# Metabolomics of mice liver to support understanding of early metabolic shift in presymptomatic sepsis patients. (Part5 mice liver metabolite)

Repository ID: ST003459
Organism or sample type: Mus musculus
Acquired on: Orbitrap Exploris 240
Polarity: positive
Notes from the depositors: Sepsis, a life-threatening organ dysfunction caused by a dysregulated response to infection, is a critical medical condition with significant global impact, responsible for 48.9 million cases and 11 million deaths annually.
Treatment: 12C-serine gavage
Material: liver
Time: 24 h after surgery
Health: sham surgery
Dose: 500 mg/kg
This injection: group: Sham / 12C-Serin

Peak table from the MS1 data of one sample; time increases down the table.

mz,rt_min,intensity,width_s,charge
811.871,6.93,3.6e5,3,-
812.072,6.93,3.5e5,2,-
556.664,6.93,3.3e5,3,-
811.671,6.93,3.0e5,3,-
676.894,6.93,2.3e5,4,-
763.445,6.93,2.1e5,4,-
211.133,6.93,1.6e5,7,-
276.181,6.94,1.0e6,3,-
492.237,6.94,8.9e5,4,2
343.165,6.94,8.4e5,5,-
575.336,6.94,8.0e5,3,3
461.256,6.94,7.5e5,3,-
733.085,6.94,7.4e5,3,3
689.711,6.94,6.9e5,3,3
665.380,6.94,6.8e5,3,3
421.243,6.94,6.7e5,4,-
360.213,6.94,6.4e5,3,-
627.700,6.94,5.4e5,3,-
747.608,6.94,5.1e5,3,-
435.260,6.94,4.1e5,4,-
628.367,6.94,3.8e5,3,-
836.466,6.94,2.8e5,3,-
832.127,6.94,2.5e5,3,3
593.682,6.95,1.1e6,3,-
539.980,6.95,6.5e5,3,-
809.465,6.95,6.0e5,3,-
541.821,6.95,5.8e5,3,2
379.249,6.95,5.2e5,3,-
526.300,6.95,5.1e5,3,-
747.807,6.95,4.9e5,3,-
585.988,6.95,4.9e5,3,3
748.009,6.95,4.6e5,3,-
878.477,6.95,4.3e5,3,2
934.756,6.95,4.2e5,4,-
332.218,6.95,3.6e5,5,-
934.513,6.95,3.4e5,3,-
227.175,6.95,3.3e5,5,-
408.250,6.95,3.0e5,5,-
498.805,6.95,2.5e5,3,-
754.157,6.95,2.1e5,5,-
735.157,6.95,2.0e5,7,-
615.564,6.96,1.4e6,3,-
681.355,6.96,1.1e6,3,3
615.163,6.96,9.6e5,3,-
615.765,6.96,9.1e5,3,-
645.866,6.96,7.6e5,3,-
933.405,6.96,6.0e5,3,-
933.347,6.96,5.5e5,3,-
676.395,6.96,4.4e5,3,-
615.966,6.96,3.5e5,3,-
72.081,6.96,3.0e5,8,-
747.405,6.96,2.8e5,3,-
563.996,6.96,2.5e5,3,-
115.075,6.96,2.3e5,11,-
774.450,6.96,2.2e5,3,-
759.417,6.96,2.0e5,8,-
734.415,6.96,1.9e5,3,-
180.102,6.98,1.5e6,3,-
786.712,6.98,1.4e6,3,2
786.462,6.98,7.7e5,3,2
933.463,6.98,7.3e5,4,-
557.333,6.98,6.5e5,4,-
933.523,6.98,6.3e5,4,-
415.292,6.98,5.4e5,5,-
933.581,6.98,5.1e5,3,-
933.227,6.98,4.7e5,3,-
933.640,6.98,4.3e5,3,-
934.698,6.98,3.4e5,3,-
374.229,6.98,2.2e5,5,-
842.443,6.98,2.1e5,6,-
497.790,6.99,1.1e6,3,2
346.234,6.99,9.3e5,3,-
350.208,6.99,7.3e5,3,-
401.262,6.99,7.0e5,3,-
933.287,6.99,6.8e5,3,-
639.848,6.99,5.4e5,3,2
483.311,6.99,5.2e5,3,-
736.757,6.99,3.6e5,3,-
737.424,6.99,3.4e5,5,-
771.406,6.99,2.7e5,4,-
197.117,6.99,2.6e5,3,-
647.365,6.99,2.0e5,4,-
709.089,7.00,1.5e6,3,-
763.020,7.00,1.3e6,3,-
618.888,7.00,1.2e6,3,2
320.207,7.00,1.1e6,3,-
763.787,7.00,1.1e6,3,1
557.283,7.00,9.5e5,4,2
618.346,7.00,9.2e5,3,-
901.657,7.00,7.9e5,3,-
704.405,7.00,7.6e5,3,-
765.094,7.00,7.6e5,3,-
704.655,7.00,7.5e5,3,-
763.862,7.00,7.1e5,3,-
765.017,7.00,6.2e5,3,-
767.626,7.00,5.3e5,4,-
767.475,7.00,5.3e5,3,-
767.704,7.00,5.2e5,3,-
902.475,7.00,4.4e5,3,-
828.429,7.00,4.0e5,3,3
826.435,7.00,3.9e5,3,-
906.831,7.00,3.6e5,3,-
580.009,7.00,3.4e5,3,3
213.160,7.00,3.4e5,3,-
901.565,7.00,2.8e5,3,-
84.960,7.00,2.4e5,84,-
708.803,7.01,1.6e6,3,-
772.206,7.01,1.5e6,3,2
618.167,7.01,1.3e6,3,-
763.710,7.01,1.1e6,3,-
708.661,7.01,1.0e6,4,2
902.292,7.01,1.0e6,4,-
618.099,7.01,9.3e5,3,2
366.236,7.01,9.0e5,3,-
902.383,7.01,9.0e5,3,-
767.550,7.01,8.4e5,3,-
824.131,7.01,8.2e5,3,-
767.396,7.01,7.9e5,4,-
828.684,7.01,6.8e5,4,-
302.207,7.01,6.3e5,3,-
618.370,7.01,6.2e5,3,-
826.520,7.01,6.0e5,3,-
618.568,7.01,5.9e5,3,-
617.966,7.01,5.9e5,3,-
352.166,7.01,5.7e5,3,-
831.263,7.01,5.5e5,3,-
828.516,7.01,5.5e5,3,3
831.346,7.01,5.5e5,3,3
828.599,7.01,5.1e5,3,3
906.740,7.01,4.4e5,3,-
764.941,7.01,3.6e5,3,-
831.176,7.01,3.5e5,3,3
767.244,7.01,3.2e5,3,-
831.092,7.01,3.1e5,3,3
661.683,7.01,3.0e5,3,-
831.929,7.01,2.0e5,4,-
116.986,7.01,1.6e5,50,-
417.250,7.02,1.4e6,3,-
423.275,7.02,8.2e5,3,-
227.212,7.02,8.1e5,3,-
522.792,7.02,7.9e5,3,-
627.751,7.02,7.2e5,4,-
340.163,7.02,6.1e5,3,-
790.216,7.02,5.7e5,3,2
522.625,7.02,4.9e5,3,3
789.181,7.02,4.6e5,3,-
789.432,7.02,4.4e5,3,-
903.836,7.02,3.4e5,3,-
766.398,7.02,2.2e5,4,-
637.933,7.02,2.1e5,3,-
169.086,7.02,1.5e5,18,-
778.766,7.02,1.5e5,3,-
585.372,7.03,1.0e6,3,-
677.872,7.03,6.3e5,3,-
641.335,7.03,3.2e5,3,2
797.163,7.03,3.1e5,3,2
792.684,7.03,2.9e5,3,-
735.969,7.03,2.9e5,3,-
796.914,7.03,2.5e5,4,2
780.428,7.03,2.4e5,5,-
212.176,7.03,2.3e5,3,-
701.865,7.03,2.1e5,5,-
629.752,7.04,1.6e6,3,1
630.354,7.04,1.5e6,4,-
299.140,7.04,1.4e6,3,-
630.554,7.04,8.3e5,4,-
525.128,7.04,8.0e5,3,2
445.288,7.04,7.5e5,3,-
509.074,7.04,7.0e5,3,-
509.274,7.04,4.9e5,3,-
486.771,7.04,4.6e5,3,-
641.586,7.04,4.3e5,3,-
441.307,7.04,3.9e5,4,-
525.462,7.04,3.7e5,3,-
508.873,7.04,3.7e5,3,-
858.461,7.04,2.9e5,5,-
793.418,7.05,5.7e5,3,-
524.961,7.05,3.9e5,3,3
213.110,7.05,2.9e5,3,-
800.669,7.05,2.5e5,3,-
141.091,7.05,2.3e5,5,-
512.345,7.06,1.2e6,3,-
467.302,7.06,7.8e5,3,-
203.121,7.06,6.3e5,4,-
378.239,7.06,2.5e5,5,-
398.208,7.08,8.7e5,5,-
708.360,7.08,6.2e5,3,3
676.880,7.08,3.8e5,3,-
676.630,7.08,3.8e5,3,2
727.399,7.08,3.3e5,3,-
325.222,7.08,3.2e5,5,-
672.598,7.09,1.6e6,3,-
672.398,7.09,1.5e6,3,-
839.995,7.09,1.2e6,3,1
845.866,7.09,1.2e6,3,-
845.963,7.09,1.1e6,3,-
846.165,7.09,8.9e5,3,1
489.315,7.09,8.0e5,3,-
506.830,7.09,7.7e5,3,-
672.197,7.09,7.0e5,3,-
769.516,7.09,6.8e5,3,-
768.969,7.09,6.8e5,4,-
867.467,7.09,5.4e5,3,-
449.276,7.09,5.3e5,4,-
708.141,7.09,5.3e5,4,-
867.664,7.09,5.1e5,3,-
706.142,7.09,4.6e5,3,3
835.714,7.09,4.3e5,3,2
846.468,7.09,4.2e5,4,-
548.827,7.09,4.0e5,3,-
867.866,7.09,3.3e5,3,-
705.307,7.09,3.1e5,3,-
820.432,7.09,2.8e5,7,-
694.889,7.09,2.7e5,3,-
723.054,7.09,2.2e5,3,-
158.027,7.09,2.1e5,154,-
870.467,7.10,1.6e6,3,-
870.267,7.10,1.5e6,3,-
770.335,7.10,1.4e6,3,-
770.426,7.10,1.4e6,3,-
769.243,7.10,1.4e6,3,-
870.067,7.10,1.2e6,3,-
706.308,7.10,1.2e6,3,-
769.152,7.10,1.2e6,3,1
770.608,7.10,1.2e6,4,-
770.243,7.10,1.2e6,3,1
769.334,7.10,1.2e6,3,-
706.392,7.10,1.2e6,3,-
846.065,7.10,1.1e6,3,-
770.700,7.10,1.1e6,3,-
870.668,7.10,1.1e6,3,-
616.388,7.10,1.0e6,3,3
770.790,7.10,1.0e6,3,-
847.368,7.10,1.0e6,3,-
847.669,7.10,9.6e5,3,-
769.060,7.10,9.5e5,5,-
847.568,7.10,8.6e5,3,-
706.225,7.10,8.4e5,4,3
823.685,7.10,7.9e5,3,-
769.427,7.10,7.1e5,5,-
870.869,7.10,6.8e5,4,-
823.434,7.10,6.7e5,3,2
698.658,7.10,6.6e5,3,-
772.424,7.10,5.9e5,3,-
661.193,7.10,5.8e5,3,-
845.769,7.10,5.8e5,4,2
705.140,7.10,5.4e5,4,-
86.096,7.10,5.2e5,5,-
756.420,7.10,4.9e5,3,-
869.866,7.10,4.9e5,3,-
772.515,7.10,4.8e5,4,-
705.056,7.10,4.2e5,3,-
725.222,7.10,4.1e5,3,-
939.960,7.10,3.4e5,3,-
836.467,7.10,3.1e5,3,-
847.869,7.10,3.0e5,3,-
855.442,7.10,2.3e5,5,-
846.566,7.10,2.0e5,6,-
354.285,7.10,2.0e5,13,-
473.280,7.11,1.4e6,3,-
511.328,7.11,1.0e6,3,-
847.267,7.11,9.6e5,3,-
749.430,7.11,7.7e5,4,-
725.390,7.11,7.3e5,3,3
770.881,7.11,7.1e5,5,-
749.264,7.11,7.0e5,2,-
88.022,7.11,6.9e5,3,-
825.991,7.11,5.6e5,2,-
706.641,7.11,5.4e5,3,-
941.519,7.11,4.4e5,3,-
705.223,7.11,4.0e5,3,-
760.610,7.11,3.9e5,5,-
759.800,7.11,3.7e5,3,-
719.052,7.11,3.1e5,3,-
163.977,7.11,2.8e5,151,-
813.444,7.11,2.4e5,4,-
827.450,7.11,2.3e5,6,-
185.117,7.11,2.2e5,21,-
753.411,7.12,1.0e6,2,2
566.299,7.12,8.7e5,3,-
736.769,7.12,8.0e5,3,-
698.908,7.12,7.0e5,4,2
838.441,7.12,5.1e5,3,-
629.083,7.12,3.0e5,3,-
749.598,7.12,2.6e5,3,-
490.267,7.12,2.4e5,3,-
227.128,7.12,2.3e5,4,-
729.601,7.13,1.7e6,3,-
615.510,7.13,1.6e6,3,-
720.430,7.13,1.6e6,3,-
758.108,7.13,1.6e6,3,3
758.608,7.13,1.4e6,3,-
617.369,7.13,1.3e6,3,-
719.762,7.13,1.3e6,3,-
729.434,7.13,1.2e6,3,3
860.710,7.13,1.1e6,3,-
617.513,7.13,1.1e6,3,-
617.226,7.13,1.1e6,3,-
729.936,7.13,1.0e6,3,-
909.728,7.13,1.0e6,3,-
863.914,7.13,1.0e6,3,-
731.935,7.13,9.1e5,3,-
909.929,7.13,9.0e5,3,-
615.654,7.13,9.0e5,3,-
875.318,7.13,8.4e5,3,-
909.527,7.13,8.1e5,3,-
864.113,7.13,8.0e5,3,-
757.941,7.13,7.7e5,3,-
533.341,7.13,6.8e5,3,-
615.081,7.13,6.7e5,3,-
875.117,7.13,6.5e5,3,-
871.904,7.13,6.2e5,3,-
517.396,7.13,6.1e5,3,-
650.237,7.13,6.0e5,3,-
731.769,7.13,5.4e5,3,-
729.264,7.13,5.1e5,3,-
770.114,7.13,4.9e5,3,-
625.515,7.13,4.1e5,3,-
466.274,7.13,3.7e5,3,-
909.328,7.13,3.3e5,3,-
896.071,7.13,2.7e5,4,-
846.964,7.13,2.3e5,5,-
832.652,7.13,2.3e5,4,-
821.458,7.14,1.3e6,3,2
593.329,7.14,1.2e6,3,-
863.715,7.14,1.2e6,3,-
861.712,7.14,1.1e6,3,-
617.656,7.14,8.5e5,3,-
821.207,7.14,7.9e5,3,2
219.138,7.14,7.6e5,3,-
910.129,7.14,6.2e5,3,-
650.094,7.14,5.7e5,3,-
335.134,7.14,4.7e5,3,-
796.789,7.14,4.6e5,4,3
229.143,7.14,4.5e5,3,-
598.094,7.14,4.4e5,3,-
910.328,7.14,3.7e5,3,-
773.414,7.14,2.5e5,7,-
229.227,7.15,9.6e5,3,-
555.355,7.15,5.9e5,3,-
888.490,7.15,3.7e5,4,-
113.060,7.15,3.4e5,155,-
845.463,7.15,1.9e5,5,-
750.406,7.16,1.1e6,3,-
332.197,7.16,8.2e5,3,-
675.667,7.16,7.1e5,3,-
750.295,7.16,6.2e5,3,3
675.366,7.16,5.6e5,3,2
577.367,7.16,4.8e5,3,-
750.182,7.16,4.4e5,3,-
843.956,7.16,3.9e5,3,2
844.080,7.16,3.8e5,3,-
169.122,7.16,2.9e5,9,-
719.383,7.16,2.8e5,7,-
716.721,7.17,1.5e6,3,3
806.311,7.17,1.0e6,3,-
750.517,7.17,1.0e6,3,-
716.609,7.17,9.2e5,3,3
645.050,7.17,7.7e5,3,-
675.566,7.17,7.5e5,3,-
146.118,7.17,7.4e5,7,-
645.350,7.17,7.3e5,3,-
806.057,7.17,7.1e5,2,2
675.466,7.17,7.0e5,3,-
716.497,7.17,5.8e5,3,3
227.175,7.17,5.8e5,3,-
805.934,7.17,5.7e5,3,2
790.054,7.17,5.5e5,3,-
645.150,7.17,4.7e5,3,-
702.269,7.17,4.3e5,3,-
107.085,7.17,3.7e5,11,-
688.370,7.17,3.3e5,3,-
938.944,7.17,3.1e5,3,-
896.748,7.17,2.9e5,3,-
716.386,7.17,2.7e5,3,-
921.210,7.17,2.4e5,3,-
223.130,7.17,2.3e5,4,-
173.117,7.17,1.9e5,5,-
688.888,7.19,1.6e6,3,2
811.300,7.19,1.4e6,3,3
959.952,7.19,1.4e6,3,-
685.969,7.19,1.2e6,3,-
958.950,7.19,1.1e6,3,-
973.559,7.19,1.0e6,3,-
806.185,7.19,1.0e6,3,-
695.830,7.19,9.5e5,3,-
702.603,7.19,9.3e5,3,-
685.253,7.19,9.0e5,3,1
645.250,7.19,9.0e5,3,-
695.687,7.19,8.6e5,3,-
782.621,7.19,8.4e5,3,3
733.173,7.19,8.3e5,3,-
732.950,7.19,8.0e5,3,-
973.758,7.19,7.5e5,3,-
686.112,7.19,7.3e5,4,-
973.960,7.19,6.7e5,4,-
378.239,7.19,6.4e5,3,-
695.544,7.19,6.2e5,2,-
939.142,7.19,5.7e5,3,-
702.380,7.19,5.4e5,3,3
